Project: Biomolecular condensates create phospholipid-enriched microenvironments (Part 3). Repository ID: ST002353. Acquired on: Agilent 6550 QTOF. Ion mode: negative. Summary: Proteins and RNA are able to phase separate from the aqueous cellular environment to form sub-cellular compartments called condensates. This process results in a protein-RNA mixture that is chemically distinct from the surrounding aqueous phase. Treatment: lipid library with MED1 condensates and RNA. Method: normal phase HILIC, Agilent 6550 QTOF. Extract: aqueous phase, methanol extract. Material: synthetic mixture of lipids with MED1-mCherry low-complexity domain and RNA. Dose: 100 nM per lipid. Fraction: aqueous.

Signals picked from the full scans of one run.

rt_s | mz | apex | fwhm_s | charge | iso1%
85 | 265.009 | 5.6e3 | 6 | - | -
85 | 302.008 | 5.5e3 | 7 | - | -
85 | 669.029 | 5.5e3 | 9 | - | -
85 | 561.022 | 5.5e3 | 7 | - | -
85 | 418.020 | 5.5e3 | 9 | - | -
85 | 577.025 | 5.5e3 | 8 | - | -
85 | 541.016 | 5.3e3 | 9 | - | -
85 | 593.024 | 5.3e3 | 10 | - | -
85 | 691.024 | 5.3e3 | 11 | - | -
85 | 677.033 | 5.1e3 | 7 | - | -
85 | 663.025 | 5.1e3 | 5 | - | -
85 | 530.026 | 5.1e3 | 8 | - | -
85 | 536.025 | 5.1e3 | 7 | - | -
85 | 494.025 | 5.0e3 | 8 | - | -
85 | 450.031 | 5.0e3 | 5 | - | -
85 | 621.032 | 4.9e3 | 6 | - | -
85 | 655.028 | 4.9e3 | 9 | - | -
85 | 582.029 | 4.8e3 | 9 | - | -
86 | 169.018 | 3.9e4 | 9 | - | -
86 | 386.994 | 2.7e4 | 6 | - | -
86 | 546.263 | 2.5e4 | 7 | 1 | 33
86 | 396.998 | 2.5e4 | 8 | - | -
86 | 183.033 | 1.4e4 | 9 | - | -
86 | 187.861 | 1.2e4 | 4 | - | -
86 | 454.170 | 1.1e4 | 4 | - | -
86 | 456.169 | 1.1e4 | 4 | - | -
86 | 686.420 | 1.1e4 | 6 | - | -
86 | 63.993 | 1.1e4 | 14 | - | -
86 | 487.232 | 1.0e4 | 11 | - | -
86 | 346.006 | 9.3e3 | 8 | - | -
86 | 848.533 | 8.5e3 | 5 | - | -
86 | 435.016 | 7.5e3 | 18 | - | -
86 | 62.986 | 7.3e3 | 12 | - | -
86 | 501.020 | 6.6e3 | 14 | - | -
86 | 138.983 | 6.6e3 | 6 | - | -
86 | 195.032 | 5.9e3 | 15 | - | -
86 | 408.024 | 5.9e3 | 6 | - | -
86 | 603.029 | 5.2e3 | 9 | - | -
86 | 551.026 | 5.1e3 | 8 | - | -
86 | 641.030 | 5.0e3 | 6 | - | -
86 | 544.026 | 4.9e3 | 8 | - | -
87 | 367.285 | 2.7e4 | 4 | - | -
87 | 317.225 | 2.5e4 | 7 | - | -
87 | 279.233 | 2.2e4 | 3 | - | -
87 | 380.084 | 2.1e4 | 5 | - | -
87 | 339.254 | 1.9e4 | 4 | - | -
87 | 185.022 | 1.7e4 | 6 | - | -
87 | 352.010 | 1.6e4 | 14 | - | -
87 | 140.987 | 1.5e4 | 18 | - | -
87 | 422.229 | 1.4e4 | 7 | - | -
87 | 315.137 | 1.2e4 | 6 | - | -
87 | 517.007 | 1.2e4 | 5 | - | -
87 | 78.919 | 8.7e3 | 5 | - | -
87 | 573.018 | 6.4e3 | 9 | - | -
87 | 488.026 | 5.5e3 | 12 | - | -
87 | 589.028 | 5.4e3 | 8 | - | -
87 | 601.033 | 5.4e3 | 8 | - | -
87 | 333.011 | 5.1e3 | 8 | - | -
88 | 369.983 | 3.6e4 | 7 | - | -
88 | 323.998 | 2.0e4 | 9 | - | -
88 | 155.071 | 1.5e4 | 7 | - | -
88 | 433.075 | 1.2e4 | 14 | - | -
88 | 199.061 | 1.1e4 | 7 | - | -
88 | 572.204 | 1.1e4 | 5 | - | -
88 | 355.967 | 9.7e3 | 4 | - | -
88 | 277.184 | 9.4e3 | 7 | - | -
88 | 461.108 | 8.0e3 | 12 | - | -
88 | 193.088 | 7.7e3 | 7 | - | -
88 | 388.008 | 6.9e3 | 7 | - | -
88 | 371.006 | 6.7e3 | 8 | - | -
88 | 513.025 | 6.6e3 | 13 | - | -
88 | 464.028 | 6.6e3 | 8 | - | -
88 | 317.009 | 6.3e3 | 6 | - | -
88 | 495.021 | 6.0e3 | 16 | - | -
89 | 335.227 | 3.5e4 | 5 | - | -
89 | 448.063 | 3.0e4 | 7 | 1 | 23
89 | 297.244 | 3.0e4 | 5 | - | -
89 | 519.015 | 2.4e4 | 8 | - | -
89 | 777.373 | 2.2e4 | 17 | 1 | 46
89 | 653.300 | 2.0e4 | 9 | 1 | 40
89 | 384.005 | 1.7e4 | 5 | - | -
89 | 305.189 | 1.7e4 | 4 | - | -
89 | 404.154 | 1.6e4 | 14 | - | -
89 | 547.039 | 1.5e4 | 5 | - | -
89 | 774.967 | 1.3e4 | 9 | - | -
89 | 533.027 | 1.3e4 | 13 | - | -
89 | 520.026 | 1.2e4 | 6 | - | -
89 | 136.994 | 1.1e4 | 17 | - | -
89 | 354.010 | 1.1e4 | 12 | - | -
89 | 365.246 | 9.5e3 | 8 | - | -
89 | 456.020 | 9.5e3 | 19 | - | -
89 | 115.004 | 9.0e3 | 10 | - | -
89 | 374.244 | 8.9e3 | 5 | - | -
89 | 556.029 | 7.2e3 | 13 | - | -
89 | 362.172 | 7.0e3 | 7 | - | -
89 | 563.024 | 6.7e3 | 10 | - | -
89 | 470.036 | 6.3e3 | 5 | - | -
90 | 493.080 | 3.1e4 | 14 | 1 | 22
90 | 637.091 | 2.7e4 | 13 | 1 | 30
90 | 278.153 | 2.1e4 | 8 | - | -
90 | 331.149 | 2.0e4 | 5 | - | -
90 | 121.030 | 1.9e4 | 7 | - | -
90 | 386.283 | 1.7e4 | 6 | - | -
90 | 341.161 | 1.6e4 | 6 | - | -
90 | 372.167 | 1.5e4 | 4 | - | -
90 | 138.021 | 1.5e4 | 8 | - | -
90 | 165.980 | 1.5e4 | 7 | - | -
90 | 492.093 | 1.1e4 | 13 | - | -
90 | 157.124 | 1.0e4 | 4 | - | -
90 | 279.160 | 9.5e3 | 6 | - | -
90 | 201.803 | 8.7e3 | 5 | - | -
90 | 535.018 | 7.7e3 | 19 | - | -
90 | 280.153 | 7.4e3 | 5 | - | -
90 | 477.112 | 6.7e3 | 6 | - | -
90 | 431.021 | 6.0e3 | 13 | - | -
90 | 489.018 | 5.7e3 | 7 | - | -
91 | 233.155 | 3.8e4 | 9 | - | -
91 | 137.025 | 2.7e4 | 6 | - | -
91 | 390.239 | 2.6e4 | 9 | 1 | 35
91 | 332.137 | 2.3e4 | 5 | - | -
91 | 431.312 | 2.3e4 | 12 | 1 | 31
91 | 347.146 | 2.1e4 | 3 | - | -
91 | 239.129 | 1.9e4 | 8 | - | -
91 | 346.158 | 1.3e4 | 9 | - | -
91 | 347.198 | 1.2e4 | 4 | - | -
91 | 436.173 | 1.2e4 | 4 | - | -
91 | 321.011 | 1.1e4 | 9 | - | -
91 | 554.275 | 1.1e4 | 4 | - | -
91 | 313.239 | 1.1e4 | 6 | - | -
91 | 355.172 | 1.0e4 | 7 | - | -
91 | 428.213 | 1.0e4 | 7 | - | -
91 | 343.008 | 8.0e3 | 12 | - | -
91 | 416.019 | 7.2e3 | 8 | - | -
91 | 400.018 | 6.4e3 | 12 | - | -
91 | 450.190 | 6.4e3 | 8 | - | -
91 | 337.143 | 5.8e3 | 6 | - | -
92 | 353.199 | 3.8e4 | 7 | - | -
92 | 603.259 | 3.5e4 | 11 | - | -
92 | 376.060 | 3.2e4 | 13 | - | -
92 | 253.145 | 3.1e4 | 6 | - | -
92 | 402.278 | 2.8e4 | 7 | - | -
92 | 617.275 | 2.6e4 | 10 | 1 | 35
92 | 289.122 | 2.5e4 | 6 | - | -
92 | 429.298 | 2.1e4 | 7 | - | -
92 | 420.179 | 2.0e4 | 4 | - | -
92 | 418.272 | 1.7e4 | 11 | - | -
92 | 433.328 | 1.7e4 | 6 | - | -
92 | 589.244 | 1.5e4 | 11 | - | -
92 | 349.212 | 1.5e4 | 8 | - | -
92 | 445.292 | 1.4e4 | 11 | - | -
92 | 351.223 | 1.3e4 | 9 | - | -
92 | 207.140 | 1.2e4 | 9 | - | -
92 | 300.012 | 1.1e4 | 17 | - | -
92 | 541.122 | 1.0e4 | 4 | - | -
92 | 241.144 | 9.3e3 | 6 | - | -
92 | 245.990 | 7.9e3 | 6 | - | -
92 | 261.099 | 6.8e3 | 5 | - | -
92 | 449.021 | 6.3e3 | 14 | - | -
92 | 363.014 | 6.0e3 | 9 | - | -
93 | 406.305 | 3.6e4 | 4 | 1 | 23
93 | 447.307 | 3.2e4 | 9 | 1 | 30
93 | 270.208 | 1.8e4 | 8 | - | -
93 | 556.288 | 1.3e4 | 7 | - | -
93 | 363.156 | 1.3e4 | 8 | - | -
93 | 276.999 | 1.3e4 | 6 | - | -
93 | 465.172 | 1.1e4 | 5 | - | -
93 | 239.059 | 1.0e4 | 18 | - | -
93 | 137.892 | 8.9e3 | 7 | - | -
93 | 441.013 | 8.3e3 | 11 | - | -
93 | 363.190 | 7.7e3 | 6 | - | -
93 | 267.090 | 7.0e3 | 10 | - | -
93 | 272.014 | 7.0e3 | 7 | - | -
93 | 437.017 | 7.0e3 | 6 | - | -
93 | 431.015 | 6.7e3 | 6 | - | -
93 | 491.015 | 6.5e3 | 5 | - | -
94 | 324.967 | 2.4e4 | 6 | - | -
94 | 316.188 | 1.4e4 | 4 | - | -
94 | 308.185 | 1.4e4 | 7 | - | -
94 | 461.287 | 1.2e4 | 7 | - | -
94 | 132.901 | 1.0e4 | 9 | - | -
94 | 307.094 | 9.2e3 | 7 | - | -
94 | 294.986 | 9.2e3 | 17 | - | -
94 | 463.300 | 9.2e3 | 9 | - | -
94 | 329.233 | 8.2e3 | 7 | - | -
94 | 252.017 | 8.1e3 | 6 | - | -
94 | 327.216 | 8.1e3 | 4 | - | -
94 | 172.998 | 7.8e3 | 6 | - | -
94 | 459.011 | 7.6e3 | 20 | - | -
94 | 289.010 | 7.4e3 | 17 | - | -
94 | 353.011 | 7.3e3 | 6 | - | -
94 | 206.016 | 6.7e3 | 6 | - | -
94 | 509.018 | 6.1e3 | 17 | - | -
95 | 437.986 | 3.3e4 | 7 | - | -
95 | 289.169 | 2.4e4 | 6 | - | -
95 | 135.895 | 2.3e4 | 10 | - | -
95 | 234.990 | 2.1e4 | 32 | - | -
95 | 438.029 | 2.0e4 | 7 | - | -
95 | 309.019 | 1.8e4 | 5 | - | -
95 | 249.977 | 1.8e4 | 31 | - | -
95 | 413.095 | 1.8e4 | 8 | - | -
95 | 426.999 | 1.7e4 | 6 | - | -
95 | 658.066 | 1.7e4 | 9 | - | -
95 | 259.018 | 1.6e4 | 6 | - | -
95 | 243.087 | 1.6e4 | 7 | - | -
95 | 414.973 | 1.4e4 | 5 | - | -
95 | 329.038 | 1.4e4 | 10 | - | -
95 | 385.040 | 1.3e4 | 9 | - | -
95 | 171.067 | 1.2e4 | 6 | - | -
95 | 465.043 | 1.2e4 | 4 | - | -
95 | 323.092 | 1.2e4 | 5 | - | -
95 | 440.017 | 1.2e4 | 9 | - | -
95 | 429.003 | 1.2e4 | 4 | - | -
95 | 384.911 | 1.1e4 | 5 | - | -
95 | 365.007 | 1.1e4 | 4 | - | -
95 | 261.022 | 1.0e4 | 5 | - | -
95 | 383.017 | 9.3e3 | 15 | - | -
95 | 423.019 | 9.0e3 | 6 | - | -
95 | 475.018 | 8.2e3 | 7 | - | -
95 | 349.140 | 7.9e3 | 8 | - | -
95 | 421.024 | 7.7e3 | 10 | - | -
95 | 201.995 | 7.5e3 | 17 | - | -
95 | 377.059 | 6.8e3 | 10 | - | -
95 | 419.016 | 6.6e3 | 12 | - | -
95 | 447.024 | 6.5e3 | 19 | - | -
96 | 391.011 | 3.9e4 | 10 | - | -
96 | 213.077 | 3.6e4 | 5 | - | -
96 | 307.027 | 3.4e4 | 5 | - | -
96 | 386.948 | 2.7e4 | 5 | - | -
96 | 154.869 | 2.0e4 | 16 | - | -
96 | 919.229 | 1.8e4 | 9 | 1 | 39
96 | 411.972 | 1.6e4 | 4 | - | -
96 | 431.221 | 1.6e4 | 11 | - | -
96 | 273.096 | 1.5e4 | 9 | - | -
96 | 374.928 | 1.2e4 | 5 | - | -
96 | 351.034 | 1.2e4 | 5 | - | -
96 | 155.071 | 1.1e4 | 4 | - | -
96 | 621.130 | 1.1e4 | 8 | - | -
96 | 255.087 | 1.1e4 | 13 | - | -
96 | 392.021 | 1.0e4 | 19 | - | -
96 | 448.051 | 9.6e3 | 7 | - | -
96 | 369.058 | 9.4e3 | 9 | - | -
96 | 389.170 | 9.1e3 | 4 | - | -
96 | 941.209 | 8.8e3 | 7 | - | -
96 | 405.018 | 8.7e3 | 12 | - | -
96 | 413.004 | 8.5e3 | 6 | - | -
96 | 382.912 | 8.4e3 | 5 | - | -
96 | 455.016 | 8.3e3 | 20 | - | -
96 | 350.108 | 7.6e3 | 4 | - | -
96 | 636.080 | 7.5e3 | 7 | - | -
96 | 269.070 | 6.6e3 | 4 | - | -
96 | 242.990 | 6.6e3 | 18 | - | -
96 | 457.020 | 6.5e3 | 20 | - | -
96 | 472.125 | 6.3e3 | 10 | - | -
96 | 639.092 | 6.0e3 | 8 | - | -
96 | 503.019 | 5.9e3 | 8 | - | -
97 | 627.137 | 2.2e4 | 10 | - | -
97 | 356.039 | 1.6e4 | 15 | - | -
97 | 381.010 | 1.5e4 | 4 | - | -
97 | 259.082 | 1.4e4 | 6 | - | -
97 | 659.067 | 1.3e4 | 11 | - | -
97 | 215.023 | 1.3e4 | 15 | - | -
97 | 328.169 | 1.3e4 | 10 | - | -
97 | 234.007 | 1.2e4 | 11 | - | -
97 | 424.987 | 1.2e4 | 4 | - | -
97 | 408.025 | 1.1e4 | 4 | - | -
97 | 253.075 | 1.0e4 | 17 | - | -
97 | 541.029 | 9.9e3 | 11 | - | -
97 | 135.971 | 9.7e3 | 8 | - | -
97 | 310.105 | 9.6e3 | 14 | - | -
97 | 449.322 | 9.1e3 | 6 | - | -
97 | 225.010 | 8.7e3 | 10 | - | -
97 | 470.031 | 8.5e3 | 6 | - | -
97 | 349.011 | 8.5e3 | 20 | - | -
97 | 287.113 | 8.3e3 | 4 | - | -
97 | 311.108 | 8.3e3 | 5 | - | -
97 | 454.021 | 8.2e3 | 8 | - | -
97 | 420.028 | 7.2e3 | 10 | - | -
97 | 315.107 | 7.1e3 | 4 | - | -
97 | 387.173 | 7.0e3 | 4 | - | -
97 | 395.010 | 6.8e3 | 10 | - | -
97 | 330.164 | 6.7e3 | 4 | - | -
97 | 407.019 | 6.4e3 | 18 | - | -
97 | 477.022 | 6.3e3 | 11 | - | -
98 | 157.863 | 2.2e4 | 17 | - | -
98 | 532.361 | 2.2e4 | 4 | - | -
98 | 522.932 | 1.8e4 | 4 | - | -
98 | 335.045 | 1.8e4 | 4 | - | -
98 | 471.028 | 1.5e4 | 5 | - | -
98 | 347.007 | 1.5e4 | 17 | - | -
98 | 156.866 | 1.4e4 | 15 | - | -
98 | 418.076 | 1.1e4 | 7 | - | -
98 | 151.874 | 9.4e3 | 15 | - | -
99 | 176.838 | 1.8e4 | 4 | - | -
99 | 119.947 | 1.6e4 | 10 | - | -
99 | 326.029 | 1.5e4 | 4 | - | -
99 | 616.058 | 1.0e4 | 6 | - | -
99 | 182.984 | 9.1e3 | 9 | - | -
99 | 161.021 | 7.7e3 | 10 | - | -
100 | 575.036 | 3.9e4 | 4 | - | -
100 | 473.026 | 1.7e4 | 4 | - | -
100 | 649.051 | 1.5e4 | 5 | - | -
100 | 474.027 | 1.4e4 | 4 | - | -
101 | 447.134 | 3.5e4 | 3 | - | -
112 | 198.955 | 3.7e4 | 41 | - | -
112 | 329.923 | 3.7e4 | 20 | - | -
112 | 252.942 | 2.4e4 | 6 | - | -
113 | 493.078 | 3.8e4 | 13 | - | -
113 | 276.932 | 3.3e4 | 18 | - | -
113 | 198.992 | 2.2e4 | 6 | - | -
115 | 335.902 | 2.6e4 | 14 | - | -
116 | 369.060 | 3.7e4 | 27 | - | -
116 | 235.954 | 2.7e4 | 14 | - | -
116 | 173.053 | 2.2e4 | 14 | - | -
117 | 168.964 | 3.3e4 | 17 | - | -
117 | 157.863 | 2.5e4 | 12 | - | -
117 | 265.009 | 2.4e4 | 18 | - | -
117 | 253.145 | 2.0e4 | 7 | - | -
118 | 259.002 | 3.9e4 | 21 | - | -
118 | 132.955 | 2.6e4 | 16 | - | -
118 | 213.010 | 2.1e4 | 8 | - | -
119 | 298.063 | 3.1e4 | 17 | - | -
119 | 329.154 | 3.0e4 | 24 | - | -
119 | 184.020 | 2.7e4 | 10 | - | -
119 | 231.087 | 2.6e4 | 15 | - | -
119 | 252.017 | 2.3e4 | 29 | - | -
119 | 255.038 | 2.2e4 | 8 | - | -
120 | 245.103 | 3.8e4 | 23 | - | -
120 | 391.009 | 2.3e4 | 13 | - | -
120 | 154.869 | 2.2e4 | 11 | - | -
120 | 267.019 | 2.0e4 | 40 | - | -
121 | 288.030 | 1.9e4 | 6 | - | -
122 | 234.991 | 1.8e4 | 11 | - | -
124 | 264.137 | 3.1e4 | 35 | - | -
124 | 252.943 | 2.2e4 | 23 | - | -
125 | 356.040 | 2.2e4 | 10 | - | -
125 | 96.961 | 1.9e4 | 34 | - | -
126 | 197.014 | 2.7e4 | 19 | - | -
126 | 116.929 | 2.2e4 | 36 | - | -
127 | 693.397 | 2.3e4 | 36 | - | -
127 | 365.211 | 1.8e4 | 18 | - | -
127 | 329.233 | 1.6e4 | 7 | - | -
128 | 215.067 | 3.3e4 | 57 | - | -
130 | 281.038 | 3.3e4 | 17 | - | -
130 | 321.967 | 1.6e4 | 25 | - | -
131 | 142.975 | 2.7e4 | 36 | - | -
131 | 468.051 | 2.3e4 | 29 | - | -
131 | 809.561 | 2.1e4 | 21 | - | -
131 | 220.939 | 1.8e4 | 29 | - | -
132 | 140.977 | 2.9e4 | 36 | - | -
132 | 390.187 | 2.5e4 | 33 | - | -
133 | 182.998 | 3.0e4 | 24 | - | -
133 | 233.078 | 3.0e4 | 56 | - | -
134 | 176.841 | 1.9e4 | 4 | - | -
135 | 218.942 | 2.8e4 | 45 | - | -
136 | 170.994 | 2.7e4 | 25 | - | -
136 | 249.978 | 2.0e4 | 35 | - | -
137 | 96.922 | 2.1e4 | 33 | - | -
138 | 87.973 | 2.2e4 | 32 | - | -
139 | 276.015 | 1.9e4 | 5 | - | -
139 | 168.935 | 1.7e4 | 16 | - | -
139 | 195.977 | 1.5e4 | 17 | - | -
141 | 310.937 | 1.7e4 | 9 | - | -
141 | 151.026 | 1.3e4 | 10 | - | -
143 | 248.128 | 2.5e4 | 9 | - | -
143 | 535.123 | 1.9e4 | 17 | - | -
144 | 138.924 | 2.1e4 | 21 | - | -
144 | 201.802 | 1.3e4 | 10 | - | -
145 | 144.992 | 1.9e4 | 13 | - | -
146 | 305.023 | 3.4e4 | 7 | - | -
146 | 82.961 | 3.3e4 | 25 | - | -
146 | 307.022 | 1.9e4 | 5 | - | -
146 | 506.136 | 1.5e4 | 12 | - | -
146 | 955.972 | 1.3e4 | 9 | - | -
146 | 533.165 | 1.2e4 | 8 | - | -
147 | 212.034 | 3.6e4 | 17 | - | -
147 | 158.848 | 2.4e4 | 20 | - | -
147 | 577.107 | 1.9e4 | 15 | - | -
147 | 411.035 | 1.7e4 | 14 | - | -
147 | 214.145 | 1.7e4 | 11 | - | -
147 | 72.993 | 1.6e4 | 13 | - | -
147 | 194.993 | 1.6e4 | 11 | - | -
147 | 366.997 | 1.5e4 | 6 | - | -
147 | 297.110 | 1.4e4 | 10 | - | -
147 | 348.037 | 1.3e4 | 4 | - | -
147 | 130.993 | 1.2e4 | 6 | - | -
147 | 398.021 | 1.2e4 | 4 | - | -
147 | 156.866 | 1.1e4 | 5 | - | -
147 | 137.892 | 1.1e4 | 6 | - | -
147 | 245.103 | 1.1e4 | 4 | - | -
148 | 256.060 | 3.9e4 | 18 | - | -
148 | 210.044 | 2.5e4 | 11 | - | -
148 | 460.027 | 2.4e4 | 6 | - | -
148 | 525.198 | 1.5e4 | 10 | - | -
148 | 341.011 | 1.5e4 | 7 | - | -
148 | 176.838 | 1.4e4 | 12 | - | -
148 | 145.051 | 1.0e4 | 4 | - | -
149 | 95.977 | 3.4e4 | 13 | - | -
149 | 207.062 | 2.8e4 | 11 | - | -
149 | 242.071 | 2.1e4 | 12 | - | -
149 | 449.154 | 2.1e4 | 9 | - | -
